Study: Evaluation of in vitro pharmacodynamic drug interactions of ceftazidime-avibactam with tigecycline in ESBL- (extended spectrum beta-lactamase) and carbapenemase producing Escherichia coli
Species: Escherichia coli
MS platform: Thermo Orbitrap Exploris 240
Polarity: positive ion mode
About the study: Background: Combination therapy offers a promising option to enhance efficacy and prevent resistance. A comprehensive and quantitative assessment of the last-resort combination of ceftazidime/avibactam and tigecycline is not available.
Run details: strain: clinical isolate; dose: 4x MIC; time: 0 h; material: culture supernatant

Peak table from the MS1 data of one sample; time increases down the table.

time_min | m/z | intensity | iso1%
11.79 | 544.319 | 5.5e5 | -
11.81 | 235.092 | 6.1e6 | 10
11.81 | 427.182 | 1.4e6 | 20
11.81 | 217.082 | 7.9e5 | -
11.81 | 329.156 | 5.3e5 | -
11.82 | 411.216 | 3.8e6 | 14
11.82 | 471.292 | 8.1e5 | 30
11.82 | 501.245 | 5.6e5 | -
11.84 | 74.060 | 1.1e6 | -
11.85 | 157.073 | 1.8e6 | -
11.85 | 95.060 | 5.5e5 | -
11.85 | 460.251 | 5.3e5 | 23
11.89 | 526.298 | 6.9e5 | 32
11.89 | 448.182 | 6.4e5 | -
11.90 | 162.097 | 6.7e6 | -
11.90 | 411.718 | 1.7e6 | -
11.90 | 361.244 | 8.3e5 | -
11.90 | 158.081 | 8.2e5 | -
11.90 | 280.149 | 5.8e5 | -
11.92 | 294.167 | 3.6e6 | 14
11.92 | 156.078 | 3.5e6 | -
11.92 | 72.081 | 3.4e6 | -
11.92 | 205.082 | 3.0e6 | 7
11.92 | 175.144 | 1.4e6 | -
11.92 | 163.071 | 1.4e6 | -
11.92 | 156.081 | 1.3e6 | -
11.92 | 452.202 | 5.8e5 | 27
11.92 | 187.071 | 5.6e5 | -
11.93 | 275.184 | 2.3e6 | 7
11.93 | 157.074 | 1.8e6 | 8
11.95 | 235.119 | 4.7e6 | 11
11.95 | 156.080 | 1.3e6 | 16
11.95 | 70.064 | 9.5e5 | -
11.96 | 821.425 | 6.7e5 | 47
11.98 | 175.144 | 2.6e6 | -
11.98 | 375.235 | 1.0e6 | 18
11.98 | 254.127 | 8.7e5 | -
11.99 | 469.276 | 8.9e5 | 23
11.99 | 331.233 | 7.5e5 | -
11.99 | 414.271 | 6.5e5 | 30
11.99 | 498.303 | 5.7e5 | -
12.01 | 189.160 | 4.7e6 | 10
12.03 | 150.058 | 2.7e6 | -
12.03 | 268.163 | 8.1e5 | -
12.04 | 375.223 | 6.7e6 | 20
12.04 | 362.155 | 4.1e6 | 14
12.04 | 247.178 | 2.8e6 | 6
12.04 | 491.355 | 2.6e6 | 28
12.04 | 129.102 | 1.5e6 | -
12.04 | 84.081 | 1.0e6 | -
12.04 | 84.079 | 8.0e5 | -
12.04 | 228.170 | 7.1e5 | 10
12.04 | 491.198 | 6.4e5 | -
12.04 | 61.546 | 5.6e5 | -
12.06 | 70.065 | 3.8e6 | -
12.06 | 106.050 | 1.3e6 | -
12.07 | 246.187 | 1.7e6 | -
12.07 | 643.340 | 1.3e6 | 37
12.09 | 423.223 | 8.7e5 | -
12.10 | 299.100 | 5.8e6 | 11
12.12 | 259.092 | 1.6e6 | 13
12.12 | 341.218 | 1.5e6 | 20
12.12 | 182.092 | 1.1e6 | 8
12.12 | 74.060 | 1.1e6 | -
12.12 | 479.224 | 6.7e5 | -
12.12 | 180.077 | 6.0e5 | -
12.12 | 187.071 | 5.5e5 | -
12.13 | 226.082 | 4.1e6 | 10
12.13 | 446.260 | 9.9e5 | 26
12.15 | 86.096 | 5.4e6 | -
12.15 | 303.202 | 4.9e6 | 14
12.15 | 120.065 | 2.3e6 | -
12.15 | 136.589 | 7.1e5 | -
12.18 | 472.276 | 6.6e6 | 24
12.18 | 150.058 | 2.8e6 | -
12.18 | 316.186 | 6.5e5 | 17
12.18 | 586.318 | 5.4e5 | 26
12.19 | 558.251 | 8.9e5 | 21
12.19 | 528.288 | 5.6e5 | 25
12.19 | 407.697 | 5.5e5 | 39
12.21 | 317.218 | 3.4e6 | 15
12.21 | 106.050 | 1.2e6 | -
12.21 | 424.182 | 7.8e5 | 21
12.21 | 449.187 | 7.4e5 | 17
12.21 | 497.259 | 6.6e5 | -
12.23 | 86.096 | 5.4e6 | -
12.23 | 72.081 | 3.4e6 | -
12.24 | 373.171 | 1.0e6 | 21
12.24 | 328.185 | 8.3e5 | 34
12.24 | 333.192 | 5.2e5 | 27
12.26 | 436.208 | 2.2e6 | 43
12.26 | 274.176 | 1.8e6 | -
12.27 | 166.086 | 5.1e6 | -
12.27 | 90.055 | 2.3e6 | -
12.27 | 274.173 | 9.0e5 | -
12.27 | 257.074 | 5.8e5 | -
12.29 | 70.065 | 4.4e6 | -
12.29 | 118.086 | 3.8e6 | -
12.29 | 150.058 | 3.0e6 | -
12.29 | 217.082 | 1.8e6 | 11
12.29 | 361.219 | 5.7e5 | 26
12.30 | 547.367 | 4.3e6 | 25
12.30 | 400.230 | 3.3e6 | 16
12.30 | 68.547 | 7.8e5 | -
12.30 | 234.108 | 5.2e5 | -
12.32 | 275.184 | 6.6e6 | 8
12.32 | 72.079 | 8.7e5 | -
12.33 | 274.179 | 2.3e6 | 10
12.33 | 296.169 | 6.5e5 | -
12.35 | 193.082 | 2.6e6 | -
12.35 | 695.340 | 1.5e6 | 84
12.35 | 404.202 | 8.1e5 | -
12.36 | 322.187 | 4.7e6 | 16
12.36 | 407.228 | 3.9e6 | 20
12.36 | 90.055 | 2.1e6 | 7
12.36 | 696.343 | 5.8e5 | 23
12.36 | 170.092 | 5.8e5 | -
12.38 | 421.186 | 9.4e5 | 16
12.39 | 365.185 | 1.1e6 | 11
12.39 | 561.780 | 6.3e5 | -
12.39 | 343.208 | 6.2e5 | -
12.43 | 460.312 | 2.8e6 | 26
12.43 | 767.403 | 8.6e5 | 34
12.44 | 362.155 | 3.5e6 | 15
12.44 | 241.082 | 1.8e6 | 13
12.44 | 88.039 | 1.1e6 | -
12.44 | 299.085 | 9.6e5 | 13
12.44 | 542.256 | 8.8e5 | -
12.44 | 226.155 | 8.2e5 | 11
12.44 | 553.198 | 6.8e5 | -
12.44 | 429.245 | 6.6e5 | 21
12.44 | 382.172 | 5.9e5 | -
12.44 | 384.206 | 5.8e5 | 49
12.46 | 161.128 | 8.6e5 | -
12.47 | 525.769 | 6.6e5 | 49
12.49 | 278.663 | 2.1e6 | 20
12.49 | 497.259 | 1.4e6 | 44
12.49 | 431.188 | 7.7e5 | 26
12.49 | 556.319 | 6.7e5 | 32
12.50 | 176.055 | 2.8e6 | 10
12.50 | 294.181 | 2.8e6 | 20
12.50 | 175.119 | 2.6e6 | 7
12.50 | 227.114 | 1.7e6 | 11
12.50 | 137.091 | 1.7e6 | -
12.50 | 133.584 | 8.2e5 | -
12.50 | 239.114 | 6.7e5 | -
12.50 | 70.064 | 5.4e5 | -
12.52 | 378.150 | 1.9e6 | 15
12.52 | 273.169 | 1.6e6 | -
12.53 | 191.066 | 1.4e6 | -
12.53 | 355.124 | 5.4e5 | -
12.56 | 228.170 | 3.4e6 | 12
12.56 | 72.081 | 3.3e6 | -
12.56 | 372.224 | 2.8e6 | 16
12.56 | 90.055 | 2.2e6 | 6
12.56 | 247.178 | 1.7e6 | 8
12.56 | 562.277 | 1.4e6 | 55
12.56 | 403.229 | 9.2e5 | 18
12.56 | 147.113 | 9.0e5 | -
12.56 | 72.079 | 8.7e5 | -
12.56 | 129.102 | 7.7e5 | -
12.56 | 84.081 | 6.2e5 | -
12.58 | 217.082 | 5.1e6 | 10
12.58 | 235.092 | 2.3e6 | 10
12.58 | 517.772 | 2.1e6 | 50
12.58 | 348.140 | 9.7e5 | -
12.58 | 360.140 | 8.1e5 | -
12.59 | 404.202 | 2.7e6 | 18
12.59 | 303.202 | 7.0e5 | -
12.61 | 361.208 | 5.5e6 | 19
12.61 | 102.055 | 8.1e5 | -
12.62 | 166.086 | 5.0e6 | -
12.66 | 192.086 | 1.1e6 | 9
12.67 | 198.076 | 6.4e5 | -
12.69 | 314.171 | 1.3e6 | 15
12.69 | 395.203 | 1.2e6 | 18
12.69 | 334.179 | 1.2e6 | 28
12.69 | 532.267 | 8.1e5 | 65
12.69 | 386.239 | 7.4e5 | 18
12.69 | 727.888 | 7.1e5 | 60
12.69 | 384.176 | 6.9e5 | 17
12.69 | 456.724 | 6.5e5 | 44
12.69 | 157.108 | 5.5e5 | -
12.70 | 425.261 | 2.8e6 | 19
12.70 | 90.055 | 2.1e6 | -
12.70 | 325.139 | 8.7e5 | 15
12.70 | 483.243 | 7.1e5 | 60
12.70 | 270.181 | 6.9e5 | 22
12.72 | 402.187 | 6.7e6 | 18
12.72 | 86.096 | 5.3e6 | -
12.72 | 118.086 | 3.8e6 | -
12.72 | 519.259 | 5.8e5 | 67
12.73 | 74.060 | 1.1e6 | -
12.75 | 375.223 | 6.3e6 | 15
12.75 | 411.223 | 4.8e6 | 25
12.75 | 386.132 | 1.0e6 | 14
12.75 | 188.176 | 7.2e5 | -
12.75 | 329.193 | 5.4e5 | -
12.78 | 226.155 | 5.6e6 | 11
12.78 | 245.163 | 2.1e6 | 10
